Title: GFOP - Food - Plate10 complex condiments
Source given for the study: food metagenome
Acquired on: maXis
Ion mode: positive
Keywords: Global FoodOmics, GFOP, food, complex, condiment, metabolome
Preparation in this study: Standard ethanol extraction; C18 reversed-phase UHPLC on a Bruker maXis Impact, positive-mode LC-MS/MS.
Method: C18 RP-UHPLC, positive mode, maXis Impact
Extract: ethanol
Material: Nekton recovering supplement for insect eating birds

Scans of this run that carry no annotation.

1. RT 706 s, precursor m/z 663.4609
383.148	7
439.209	30
440.212	7
495.272	100
496.275	38
551.336	82
552.339	33
607.398	57
608.401	24
663.463	24

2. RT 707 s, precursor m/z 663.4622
383.145	7
439.208	28
440.211	9
495.272	100
496.276	36
551.335	76
552.337	28
607.398	50
608.401	22
663.461	20

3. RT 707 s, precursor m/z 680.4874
439.210	16
495.272	84
496.275	30
551.335	100
552.338	40
607.399	97
608.401	41
609.405	9
663.462	71
664.464	33

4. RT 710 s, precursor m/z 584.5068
115.965	3
306.283	10
308.298	7
325.215	8
581.466	4
582.365	4
582.471	4
584.506	100

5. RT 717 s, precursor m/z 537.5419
281.297	15
282.282	100
283.285	18
284.284	2
299.308	24
300.312	5
537.542	3

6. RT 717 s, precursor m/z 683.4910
90.977	4
495.270	4
551.334	3
607.408	3
608.397	3
615.503	100
616.507	37
617.509	8
663.458	2
664.464	2

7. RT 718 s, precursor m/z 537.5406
281.298	14
282.283	100
283.286	17
299.309	23
300.310	5
537.538	3

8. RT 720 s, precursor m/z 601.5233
81.071	8
95.085	10
109.103	9
121.103	8
123.119	12
135.118	9
136.121	7
263.236	11
265.256	17
601.527	100

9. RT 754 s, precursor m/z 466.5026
228.237	3
242.247	10
466.500	100

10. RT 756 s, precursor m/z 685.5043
90.975	5
617.518	100
618.518	37
619.523	12
682.587	3

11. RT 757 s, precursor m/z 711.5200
90.977	6
642.523	3
643.531	100
644.434	3
644.534	43
645.538	10

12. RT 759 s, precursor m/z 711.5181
333.205	5
643.530	100
644.533	37
645.537	11

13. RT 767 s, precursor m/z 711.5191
90.980	4
333.206	38
334.210	6
381.351	4
643.530	100
644.535	45
645.536	9

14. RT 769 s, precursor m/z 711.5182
333.203	25
334.208	5
643.530	100
644.532	45
645.534	9
709.488	3
